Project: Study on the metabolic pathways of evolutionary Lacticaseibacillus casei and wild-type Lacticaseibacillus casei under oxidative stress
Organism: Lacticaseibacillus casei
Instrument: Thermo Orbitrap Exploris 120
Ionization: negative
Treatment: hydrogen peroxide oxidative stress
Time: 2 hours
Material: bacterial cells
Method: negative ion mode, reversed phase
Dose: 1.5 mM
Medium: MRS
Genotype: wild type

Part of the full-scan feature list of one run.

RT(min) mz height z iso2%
0.65 507.1571 1.4e6 - -
0.65 549.1675 1.2e6 - -
0.65 541.7897 1.1e6 - -
0.65 604.0226 9.7e5 - -
0.65 326.0916 9.1e5 - -
0.65 443.8120 8.9e5 - -
0.65 455.0811 8.5e5 - -
0.65 340.0905 6.1e5 - -
0.66 367.0691 3.1e6 - -
0.66 309.0637 2.9e6 - -
0.66 781.2038 2.7e6 - -
0.66 185.0223 2.5e6 - -
0.66 526.8336 2.4e6 - -
0.66 297.0400 2.4e6 - -
0.66 387.0715 2.3e6 - -
0.66 290.0995 2.2e6 - -
0.66 217.0831 2.1e6 - -
0.66 154.9752 2.0e6 - -
0.66 291.0126 1.9e6 - -
0.66 672.9962 1.6e6 - -
0.66 315.0939 1.4e6 - -
0.66 197.0223 1.4e6 - -
0.66 184.9859 1.3e6 - -
0.66 274.8498 1.2e6 - -
0.66 473.0933 1.2e6 - -
0.66 499.9880 1.1e6 - -
0.66 396.0833 1.0e6 - -
0.66 565.0128 9.9e5 - -
0.66 440.0628 9.1e5 - -
0.66 365.0501 8.7e5 - -
0.66 196.9762 8.3e5 - -
0.66 852.9748 8.1e5 - -
0.66 754.9994 3.3e6 - -
0.66 323.0793 2.9e6 - -
0.66 247.0938 2.1e6 - -
0.66 351.0733 1.8e6 - -
0.66 733.0165 1.7e6 - -
0.66 122.9759 1.3e6 - -
0.66 253.0138 1.3e6 - -
0.66 624.8096 1.1e6 - -
0.66 575.0188 1.1e6 - -
0.66 182.9971 9.4e5 - -
0.66 137.9868 8.3e5 - -
0.66 317.1106 6.8e5 - -
0.66 266.0344 6.4e5 - -
0.67 300.0399 3.3e6 - -
0.67 381.0849 2.9e6 - -
0.67 138.9708 2.9e6 - -
0.67 259.8086 1.2e6 - -
0.67 265.0139 1.1e6 - -
0.67 308.0674 9.5e5 - -
0.67 395.0638 9.3e5 - -
0.67 646.7917 9.3e5 - -
0.67 145.0621 9.2e5 - -
0.67 160.8423 6.1e5 - -
0.67 337.0586 3.1e6 - -
0.67 270.0291 2.3e6 - -
0.67 341.1090 2.1e6 - -
0.67 159.9654 1.6e6 - -
0.67 307.0481 1.5e6 - -
0.67 405.0921 1.4e6 - -
0.67 231.0280 1.3e6 - -
0.67 257.8115 1.3e6 - -
0.67 334.9919 1.2e6 - -
0.67 321.0636 1.1e6 - -
0.67 264.0727 1.1e6 - -
0.67 296.8951 9.9e5 - -
0.67 359.0502 6.7e5 - -
0.67 347.1207 6.6e5 - -
0.67 412.9855 6.2e5 - -
0.67 271.0815 6.0e5 - -
0.67 350.0776 5.7e5 - -
0.67 315.0103 5.6e5 - -
0.67 379.0687 5.5e5 - -
0.67 155.0022 4.6e5 - -
0.67 202.0835 4.3e5 - -
0.67 214.8920 3.9e5 - -
0.68 154.9284 3.2e6 - -
0.68 118.9987 2.8e6 - -
0.68 413.1093 2.7e6 - -
0.68 199.8052 1.9e6 - -
0.68 275.0888 1.4e6 - -
0.68 247.0406 1.4e6 - -
0.68 279.0531 1.2e6 - -
0.68 344.0868 1.1e6 - -
0.68 497.0450 1.0e6 - -
0.68 170.9024 1.0e6 - -
0.68 568.0353 8.1e5 - -
0.68 336.0623 7.4e5 - -
0.68 274.8876 6.8e5 - -
0.68 236.0779 6.7e5 - -
0.68 80.9749 6.6e5 - -
0.68 262.0573 6.6e5 - -
0.68 191.0563 6.0e5 - -
0.68 496.0877 4.2e5 - -
0.68 265.0945 2.7e6 - -
0.68 354.1076 2.2e6 - -
0.68 314.8960 2.1e6 - -
0.68 247.0226 2.0e6 - -
0.68 363.0721 1.6e6 - -
0.68 92.9281 1.4e6 - -
0.68 293.0689 1.4e6 - -
0.68 261.0731 1.3e6 - -
0.68 470.0594 1.2e6 - -
0.68 156.9255 1.1e6 - -
0.68 232.8934 1.1e6 - -
0.68 99.0088 9.6e5 - -
0.68 511.0850 9.3e5 - -
0.68 159.0301 9.2e5 - -
0.68 352.8617 8.3e5 - -
0.68 337.0947 8.1e5 - -
0.68 272.0544 7.6e5 - -
0.68 267.0724 7.2e5 - -
0.68 404.1050 7.0e5 - -
0.68 283.0245 6.3e5 - -
0.68 397.1145 5.6e5 - -
0.68 405.1267 5.5e5 - -
0.69 174.0774 2.9e6 - -
0.69 315.1313 2.3e6 - -
0.69 256.1305 2.2e6 - -
0.69 285.0831 2.0e6 - -
0.69 350.0505 1.4e6 - -
0.69 96.9757 1.3e6 - -
0.69 306.0504 1.3e6 - -
0.69 371.0983 1.2e6 - -
0.69 224.0237 8.8e5 - -
0.69 312.0603 8.3e5 - -
0.69 256.0597 7.6e5 - -
0.69 141.0195 7.1e5 - -
0.69 359.1198 7.1e5 - -
0.69 215.1039 7.0e5 - -
0.69 179.0459 6.8e5 - -
0.69 394.0643 6.7e5 - -
0.69 325.0450 6.2e5 - -
0.69 401.1090 4.3e5 - -
0.69 252.0727 2.1e6 - -
0.69 273.1208 1.8e6 - -
0.69 314.0762 1.4e6 - -
0.69 318.0946 1.3e6 - -
0.69 189.0043 1.3e6 - -
0.69 471.1132 1.2e6 - -
0.69 159.0413 1.0e6 - -
0.69 526.1199 9.5e5 - -
0.69 299.0288 8.6e5 - -
0.69 459.1151 8.5e5 - -
0.69 303.1312 8.4e5 - -
0.69 334.1258 8.3e5 - -
0.69 201.0996 8.2e5 - -
0.69 267.1466 7.5e5 - -
0.69 372.0707 7.2e5 - -
0.69 214.0835 6.7e5 - -
0.69 230.1149 6.5e5 - -
0.69 326.0396 5.8e5 - -
0.69 211.0018 5.6e5 - -
0.69 239.0346 5.4e5 - -
0.70 373.1367 2.1e6 - -
0.70 280.1041 1.8e6 - -
0.70 304.1155 1.7e6 - -
0.70 201.0519 1.6e6 - -
0.70 209.0668 1.5e6 - -
0.70 316.1153 1.4e6 - -
0.70 269.0183 8.2e5 - -
0.70 336.0506 7.1e5 - -
0.70 276.1205 6.6e5 - -
0.70 329.1098 6.1e5 - -
0.70 402.0932 5.8e5 - -
0.70 487.1086 5.8e5 - -
0.70 333.1418 4.9e5 - -
0.70 460.1690 2.7e6 1 -
0.70 361.1368 2.5e6 1 -
0.70 389.1318 2.3e6 1 -
0.70 243.0988 2.2e6 - -
0.70 317.1470 2.0e6 - -
0.70 331.1261 1.9e6 - -
0.70 246.1098 1.7e6 - -
0.70 307.1150 1.6e6 - -
0.70 430.1583 1.6e6 - -
0.70 332.1104 1.4e6 - -
0.70 228.0629 1.4e6 - -
0.70 339.0959 1.1e6 - -
0.70 203.1039 9.8e5 - -
0.70 362.1205 9.7e5 - -
0.70 436.1578 9.5e5 - -
0.70 558.1454 9.2e5 - -
0.70 448.1694 8.3e5 - -
0.70 542.2584 8.3e5 - -
0.70 351.1058 8.0e5 - -
0.70 393.1527 7.8e5 - -
0.70 618.2386 7.7e5 - -
0.70 185.0932 7.5e5 - -
0.70 432.1741 7.4e5 - -
0.70 542.1500 7.3e5 - -
0.70 446.1534 7.2e5 - -
0.70 337.1259 6.5e5 - -
0.70 266.0885 5.9e5 - -
0.70 360.0711 5.7e5 - -
0.70 183.0067 5.6e5 - -
0.70 376.1357 5.1e5 - -
0.70 487.1796 4.9e5 - -
0.70 476.1639 4.8e5 - -
0.70 365.1569 4.6e5 - -
0.70 621.2004 4.6e5 - -
0.70 83.0139 4.1e5 - -
0.70 452.1532 3.9e5 - -
0.71 418.1583 3.2e6 1 -
0.71 376.1031 3.2e6 1 -
0.71 262.0935 3.1e6 - -
0.71 284.1367 2.1e6 - -
0.71 314.1015 2.0e6 - -
0.71 444.1741 1.9e6 1 -
0.71 386.1682 1.8e6 - -
0.71 520.1726 1.7e6 1 -
0.71 260.1255 1.7e6 - -
0.71 197.0128 1.6e6 - -
0.71 255.0724 1.6e6 - -
0.71 171.0777 1.6e6 - -
0.71 134.0474 1.6e6 - -
0.71 299.1364 1.6e6 - -
0.71 190.0359 1.6e6 - -
0.71 288.1205 1.5e6 - -
0.71 188.0931 1.5e6 - -
0.71 341.1468 1.5e6 - -
0.71 371.1572 1.2e6 - -
0.71 282.0834 1.2e6 - -
0.71 402.1634 1.2e6 - -
0.71 556.2382 1.1e6 - -
0.71 287.1365 1.0e6 - -
0.71 519.2064 9.8e5 - -
0.71 329.1471 9.8e5 - -
0.71 313.0448 9.5e5 - -
0.71 318.1310 9.4e5 - -
0.71 484.2171 9.1e5 - -
0.71 332.1467 9.1e5 - -
0.71 513.1245 8.7e5 - -
0.71 433.1583 8.5e5 - -
0.71 217.1196 8.4e5 - -
0.71 374.1683 8.2e5 - -
0.71 490.1795 8.1e5 - -
0.71 378.1521 7.9e5 - -
0.71 470.1882 7.9e5 - -
0.71 491.1633 7.8e5 - -
0.71 290.1361 7.5e5 - -
0.71 381.1158 7.3e5 - -
0.71 375.1524 7.3e5 - -
0.71 187.0726 7.3e5 - -
0.71 439.1249 7.1e5 - -
0.71 600.2276 7.0e5 - -
0.71 340.0559 6.4e5 - -
0.71 391.1478 6.4e5 - -
0.71 349.1258 6.4e5 - -
0.71 618.1465 6.3e5 - -
0.71 702.3080 6.3e5 - -
0.71 184.0730 6.3e5 - -
0.71 316.0984 6.2e5 - -
0.71 403.1477 6.1e5 - -
0.71 150.0423 6.1e5 - -
0.71 489.1965 6.1e5 - -
0.71 325.0887 6.0e5 - -
0.71 315.0602 5.8e5 - -
0.71 501.1958 5.5e5 - -
0.71 629.2548 5.3e5 - -
0.71 484.1422 5.3e5 - -
0.71 588.2268 5.3e5 - -
0.71 531.2057 5.3e5 - -
0.71 232.0465 5.2e5 - -
0.71 639.3227 5.2e5 - -
0.71 331.1990 5.0e5 - -
0.71 258.1098 4.9e5 - -
0.71 422.1422 4.8e5 - -
0.71 296.0992 4.7e5 - -
0.71 765.3911 4.7e5 - -
0.71 298.0700 4.6e5 - -
0.71 201.0883 4.6e5 - -
0.71 614.2433 4.6e5 - -
0.71 541.1651 4.5e5 - -
0.71 413.1805 4.5e5 - -
0.71 345.2144 4.4e5 - -
0.71 272.1255 4.3e5 - -
0.71 226.0836 4.1e5 - -
0.71 416.1789 4.1e5 - -
0.71 493.1799 3.9e5 - -
0.71 530.2222 3.9e5 - -
0.71 245.1146 3.1e6 1 -
0.71 256.0942 2.6e6 - -
0.71 173.0570 2.6e6 - -
0.71 102.0197 2.2e6 - -
0.71 428.1790 2.2e6 1 -
0.71 144.0304 2.1e6 - -
0.71 305.0183 2.1e6 1 -
0.71 116.0718 1.8e6 - -
0.71 115.0038 1.7e6 - -
0.71 341.1205 1.5e6 - -
0.71 272.0892 1.4e6 - -
0.71 558.2175 1.4e6 - -
0.71 517.1906 1.3e6 - -
0.71 345.1416 1.3e6 - -
0.71 187.1091 1.2e6 - -
0.71 173.0934 1.2e6 - -
0.71 359.1574 1.2e6 - -
0.71 443.1903 1.2e6 - -
0.71 687.2592 1.1e6 - -
0.71 474.1845 1.1e6 - -
0.71 301.1521 1.0e6 - -
0.71 229.0832 1.0e6 - -
0.71 515.2112 1.0e6 - -
0.71 299.0995 9.6e5 - -
0.71 351.1412 9.3e5 - -
0.71 458.1882 9.3e5 - -
0.71 233.1046 9.2e5 - -
0.71 268.1419 9.1e5 - -
0.71 244.1305 8.3e5 - -
0.71 192.0337 8.2e5 - -
0.71 499.2160 8.2e5 - -
0.71 126.0198 7.9e5 - -
0.71 292.1047 6.9e5 - -
0.71 146.0824 6.8e5 - -
0.71 575.2327 6.7e5 - -
0.71 343.1258 6.6e5 - -
0.71 331.1627 6.5e5 - -
0.71 670.2054 6.3e5 - -
0.71 412.1839 6.3e5 - -
0.71 352.0823 6.2e5 - -
0.71 370.1734 6.2e5 - -
0.71 395.1312 5.3e5 - -
0.71 228.0993 5.2e5 - -
0.71 356.1578 5.2e5 - -
0.71 229.0470 5.0e5 - -
0.71 245.0782 5.0e5 - -
0.71 540.2429 4.8e5 - -
0.71 347.0401 4.8e5 - -
0.71 358.1735 4.8e5 - -
0.71 445.2056 4.5e5 - -
0.71 201.0268 4.4e5 - -
0.71 357.1417 4.3e5 - -
0.71 542.2229 4.1e5 - -
0.71 485.2010 4.1e5 - -
0.71 353.1569 4.0e5 - -
0.72 242.1148 1.0e6 - -
0.72 324.0942 7.2e5 - -
0.72 251.0776 5.5e5 - -
0.72 597.2646 4.1e5 - -
0.72 343.1625 4.0e5 - -
0.72 160.0617 1.7e6 - -
0.72 242.0520 2.2e6 - -
0.72 160.0253 1.3e6 - -
0.72 173.1046 1.0e6 - -
0.72 128.9597 7.7e5 - -
0.72 163.0614 7.0e5 - -
0.72 488.2003 5.9e5 - -
0.72 164.0389 4.2e5 - -
0.73 290.0886 2.3e6 - -
0.73 302.1012 9.1e5 - -
0.73 266.0050 6.2e5 - -
0.73 131.0463 5.7e5 - -
0.73 98.0248 4.8e5 - -
0.73 232.9447 4.7e5 - -
0.73 271.0815 4.3e5 - -
0.73 164.9572 2.6e6 - -
0.73 283.0339 6.4e5 - -
0.73 206.0495 5.2e5 - -
0.73 205.0356 4.5e5 - -
0.74 336.8787 1.3e6 - -
0.74 314.9059 1.3e6 - -
0.74 244.0230 1.0e6 - -
0.74 115.0401 7.9e5 - -
0.74 102.9569 7.8e5 - -
0.74 345.0209 7.0e5 - -
0.74 180.9311 6.7e5 - -
0.74 284.0990 5.6e5 - -
0.74 412.9660 5.0e5 - -
0.74 326.1097 4.6e5 - -
0.74 216.9286 2.5e6 - -
0.74 396.9934 1.4e6 - -
0.74 154.9189 8.4e5 - -
0.74 352.8533 8.0e5 - -
0.74 180.9216 7.0e5 - -
0.74 186.9296 6.7e5 - -
0.74 251.9798 6.1e5 - -
0.74 711.2208 5.9e5 - -
0.74 225.0189 5.5e5 - -
0.74 224.8037 5.3e5 - -
0.74 281.9693 4.8e5 - -
0.74 315.0006 4.2e5 - -
0.74 344.1021 4.1e5 - -
0.75 232.8930 2.7e6 - -
0.75 265.9955 1.2e6 - -
0.75 125.0010 8.0e5 - -
0.75 284.9901 4.5e5 - -
0.75 305.0646 3.9e5 - -
0.75 252.9638 3.9e5 - -
0.75 336.8687 1.9e6 - -
0.75 238.9006 1.0e6 - -
0.75 254.9817 4.8e5 - -
0.75 82.9542 4.2e5 - -
0.75 434.8445 4.0e5 - -
0.75 559.0317 3.9e5 - -
0.76 314.8961 2.7e6 - -
0.76 352.8426 1.5e6 - -
0.76 438.0912 1.2e6 - -
0.76 292.9237 7.4e5 - -
